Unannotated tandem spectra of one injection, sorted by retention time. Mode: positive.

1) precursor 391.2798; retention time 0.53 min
ProductMz  rel_int
149.0235   1.00
167.0336   0.07

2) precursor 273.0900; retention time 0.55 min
ProductMz  rel_int
84.0333    0.63
162.9889   1.00
221.8546   0.90
222.8303   0.99
226.0575   0.83

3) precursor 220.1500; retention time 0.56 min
ProductMz  rel_int
80.0262    0.21
85.0648    0.03
120.0575   0.77
164.0843   0.07
220.1466   1.00

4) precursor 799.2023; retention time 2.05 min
ProductMz  rel_int
185.0421   0.69
191.0552   0.12
203.0526   0.14
218.0427   0.03
231.0476   0.44
396.0904   0.15
426.1008   1.00

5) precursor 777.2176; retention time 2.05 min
ProductMz  rel_int
110.0598   0.04
123.0440   0.03
153.0550   0.05
166.0499   0.87
181.0369   0.12
194.0448   1.00
196.0604   0.58
212.0553   0.40
224.0555   0.96
242.0660   0.23
447.3483   0.04

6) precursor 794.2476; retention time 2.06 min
ProductMz  rel_int
153.0546   0.03
166.0505   0.12
181.0364   0.09
194.0450   0.14
196.0604   0.54
212.0555   0.09
224.0555   1.00
242.0658   0.49

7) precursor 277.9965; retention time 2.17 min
ProductMz  rel_int
84.9598    1.00
102.9703   0.19
120.9808   0.07
240.0181   0.03
277.9968   0.06

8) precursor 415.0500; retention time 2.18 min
ProductMz  rel_int
84.9598    1.00
102.9702   0.19
194.0122   0.06
212.0223   0.06
240.0180   0.51
250.0009   0.04
258.0285   0.40
268.0125   0.85
286.0229   0.27
369.0404   0.05
387.0479   0.06

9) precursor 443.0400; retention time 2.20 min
ProductMz  rel_int
84.9598    1.00
102.9702   0.17
120.9809   0.04
194.0128   0.11
198.0073   0.03
209.0004   0.08
212.0237   0.09
224.0231   0.29
227.0101   0.07
238.0028   0.04
240.0183   0.21
242.0346   0.11
250.0024   0.08
258.0288   0.14
268.0125   0.12
277.9965   0.37
296.0075   0.45

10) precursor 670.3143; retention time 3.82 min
ProductMz  rel_int
101.1038   0.05
121.0646   0.09
179.1190   0.04
192.2081   0.05
201.0534   0.06
265.0858   0.19
292.0702   0.06
293.0816   0.34
307.0954   0.48
323.0907   0.07
325.1066   1.00
339.3369   0.05
351.0860   0.49
462.1919   0.56
503.4653   0.05

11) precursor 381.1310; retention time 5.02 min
ProductMz  rel_int
170.0884   0.04
251.0615   0.04
323.1593   0.69
381.1318   1.00

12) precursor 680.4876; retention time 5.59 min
ProductMz  rel_int
327.0770   0.14
383.1410   0.31
439.2034   0.55
495.2661   1.00
551.3281   0.62
551.5078   0.05
607.3917   0.55
663.4550   0.37

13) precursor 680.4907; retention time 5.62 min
ProductMz  rel_int
327.0770   0.14
383.1409   0.30
439.2036   0.49
495.2657   1.00
551.3283   0.55
607.3906   0.54
663.4545   0.33

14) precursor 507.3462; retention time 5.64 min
ProductMz  rel_int
91.9273    0.08
139.1234   0.08
177.1388   0.06
179.1709   0.04
186.0578   0.04
197.0809   0.25
199.0604   0.04
201.8308   0.04
205.1338   0.37
223.1445   0.73
269.1511   0.09
335.2012   0.13
335.2690   1.00
353.2063   0.09
378.2680   0.04
381.2744   0.06
383.0681   0.04
395.2899   0.07
419.3262   0.26
423.2853   0.05
465.3328   0.18

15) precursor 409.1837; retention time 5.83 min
ProductMz  rel_int
89.0419    0.06
116.0529   0.78
172.1155   1.00
204.0880   0.25
391.3565   0.04

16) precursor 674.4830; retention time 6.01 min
ProductMz  rel_int
165.0908   0.04
193.0862   0.26
211.0964   0.17
221.0812   0.23
239.0915   1.00
257.1018   0.40
313.1646   0.17
335.2181   0.04
391.2833   0.08

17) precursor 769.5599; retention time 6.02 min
ProductMz  rel_int
195.0030   0.16
242.1537   0.20
243.1382   0.11
244.1703   0.05
260.1645   0.19
261.1492   0.04
270.1491   0.20
288.1589   0.42
306.1696   0.27
316.1537   0.21
334.1649   0.88
352.1758   1.00
362.2346   0.05
390.2280   0.05
408.2389   0.33

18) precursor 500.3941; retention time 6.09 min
ProductMz  rel_int
125.0233   0.22
167.0339   1.00
185.0441   0.11
241.1074   0.14

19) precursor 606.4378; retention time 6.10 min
ProductMz  rel_int
192.0654   0.08
216.1382   0.06
217.1219   0.06
235.1341   0.03
258.1486   0.08
262.1439   0.03
276.1586   0.29
304.1534   0.27
322.1647   1.00
434.2897   0.34
546.4131   0.08

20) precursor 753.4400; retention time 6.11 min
ProductMz  rel_int
156.9636   0.11
251.2702   0.05
280.0894   0.05
323.1940   0.09
325.2121   0.17
386.3368   0.04
451.2182   0.05
473.2078   0.05
495.3716   0.05
753.4445   1.00

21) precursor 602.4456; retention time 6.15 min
ProductMz  rel_int
134.8902   0.02
135.0804   0.03
153.0907   0.02
163.0753   0.10
165.0912   0.07
181.0865   0.08
191.0700   0.04
209.0807   0.19
219.1899   0.02
223.0959   0.09
227.0909   0.19
233.1886   0.02
237.0754   0.07
241.0705   0.03
255.0870   0.16
265.1427   0.03
269.1017   0.15
287.1155   0.02
311.1486   0.03
330.2894   0.02
378.1878   0.03
490.3142   0.18
602.4390   1.00

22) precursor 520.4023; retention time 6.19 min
ProductMz  rel_int
149.0958   0.15
163.1119   0.05
190.1232   0.17
191.1069   0.41
208.1329   0.09
209.1172   0.03
232.1337   0.20
250.1436   1.00
278.1391   0.30
296.1505   0.15
408.2757   0.05
520.4022   0.58

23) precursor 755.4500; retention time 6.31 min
ProductMz  rel_int
124.9375   0.06
156.9637   0.21
178.0276   0.03
196.9951   0.04
200.8345   0.03
203.0218   0.02
213.0798   0.02
325.2114   0.21
453.2354   0.13
475.2193   0.30
755.4595   1.00

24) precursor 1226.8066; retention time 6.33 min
ProductMz  rel_int
163.0389   0.06
203.1070   0.13
219.1021   0.12
219.1740   0.07
259.1691   1.00

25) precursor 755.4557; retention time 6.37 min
ProductMz  rel_int
103.8553   0.02
124.9376   0.02
156.9637   0.20
196.9951   0.03
270.2375   0.02
279.9013   0.02
325.2112   0.17
453.2369   0.13
475.2191   0.23
724.2080   0.02
755.4594   1.00

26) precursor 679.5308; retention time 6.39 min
ProductMz  rel_int
109.0736   0.04
205.1345   0.18
223.1455   0.05
233.1285   0.24
234.1157   0.05
251.1381   0.12
279.1335   0.75
297.1444   0.20
325.2101   0.10
335.1967   0.88
353.2057   0.46
381.1266   0.09
391.2592   0.94
409.2692   0.24
437.1883   0.12
437.3406   0.09
443.2704   0.05
465.3333   1.00
483.3447   0.11
493.2504   0.33
521.3936   0.33
534.2363   0.05
549.3166   0.39
595.4682   0.25
605.3715   0.30
661.4343   0.24
679.5282   0.46

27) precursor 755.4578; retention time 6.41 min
ProductMz  rel_int
124.9377   0.04
156.1086   0.02
156.9637   0.20
196.9791   0.02
196.9960   0.03
230.2280   0.02
286.0378   0.02
311.1399   0.02
325.2108   0.26
397.8229   0.02
453.2380   0.13
475.2224   0.30
755.4600   1.00

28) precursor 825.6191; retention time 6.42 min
ProductMz  rel_int
242.1539   0.05
260.1649   0.23
270.1487   0.15
288.1588   0.33
306.1692   0.24
316.1539   0.11
334.1649   1.00
352.1755   0.66
464.2987   0.08
757.4670   0.11

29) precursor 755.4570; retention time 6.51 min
ProductMz  rel_int
124.9370   0.03
156.9637   0.18
180.9448   0.02
196.9951   0.04
305.2480   0.02
325.2112   0.19
352.2847   0.01
453.2360   0.14
468.0507   0.02
475.2206   0.28
755.4595   1.00

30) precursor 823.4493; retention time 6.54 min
ProductMz  rel_int
156.9638   0.13
325.2114   0.17
332.1509   0.04
337.9251   0.03
350.1609   0.05
374.9344   0.03
453.2378   0.12
475.2176   0.16
541.9426   0.03
755.4595   1.00

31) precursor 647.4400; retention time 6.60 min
ProductMz  rel_int
209.1936   0.04
211.0603   0.13
291.8571   0.03
367.1110   0.12
423.1727   0.22
475.3023   0.04
479.2346   0.28
535.2969   0.35
587.4271   0.13
591.3569   0.31
647.4344   1.00

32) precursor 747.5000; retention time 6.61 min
ProductMz  rel_int
112.8559   0.03
205.0851   0.11
223.0971   0.05
251.0912   1.00
269.1026   0.04
463.2262   0.05
575.5014   0.15
747.4968   0.55

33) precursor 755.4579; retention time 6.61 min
ProductMz  rel_int
81.0698    0.01
124.9377   0.03
156.9638   0.19
196.9950   0.02
286.1440   0.01
325.2115   0.25
419.1947   0.02
442.7038   0.01
453.2375   0.12
475.2196   0.26
600.5082   0.03
714.8013   0.01
755.4604   1.00

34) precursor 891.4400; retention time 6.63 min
ProductMz  rel_int
148.8453   0.06
156.9637   0.12
325.2112   0.25
345.9989   0.06
346.6516   0.06
438.7393   0.06
453.2339   0.08
475.2236   0.12
755.4601   1.00

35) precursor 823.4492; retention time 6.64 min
ProductMz  rel_int
85.0203    0.03
156.9639   0.08
325.2110   0.23
366.0994   0.04
396.6501   0.04
422.5078   0.04
453.2362   0.08
475.2173   0.13
755.4611   1.00

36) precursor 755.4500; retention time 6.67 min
ProductMz  rel_int
81.0702    0.08
156.9639   0.11
162.9169   0.04
296.1934   0.04
325.2101   0.18
439.3590   0.05
453.2364   0.08
475.2182   0.18
600.5024   0.30
755.4613   1.00

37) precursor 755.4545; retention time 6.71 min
ProductMz  rel_int
114.9347   0.01
124.9372   0.03
156.9640   0.16
196.9952   0.06
277.2211   0.01
325.2115   0.21
419.1923   0.02
425.7922   0.01
453.2378   0.12
475.2198   0.25
600.5095   0.05
726.0284   0.01
755.4606   1.00

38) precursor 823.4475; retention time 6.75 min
ProductMz  rel_int
156.9640   0.15
325.2124   0.19
453.2374   0.12
475.2218   0.17
755.4598   1.00

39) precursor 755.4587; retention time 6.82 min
ProductMz  rel_int
124.9377   0.05
156.9638   0.18
196.9949   0.04
220.0100   0.01
220.1224   0.01
325.2108   0.24
453.2373   0.11
475.2191   0.23
600.5015   0.03
755.4601   1.00

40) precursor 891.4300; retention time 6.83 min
ProductMz  rel_int
156.9636   0.09
198.1737   0.05
325.2121   0.19
453.2341   0.06
475.2200   0.19
755.4604   1.00
772.4471   0.05

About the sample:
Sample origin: Zea mays, Bacillus subtilis
Mass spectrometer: Q-Exactive
Preparation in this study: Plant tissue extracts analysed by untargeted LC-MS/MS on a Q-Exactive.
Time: time point T3
Material: root
Data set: Corn Time Laps II
Tags: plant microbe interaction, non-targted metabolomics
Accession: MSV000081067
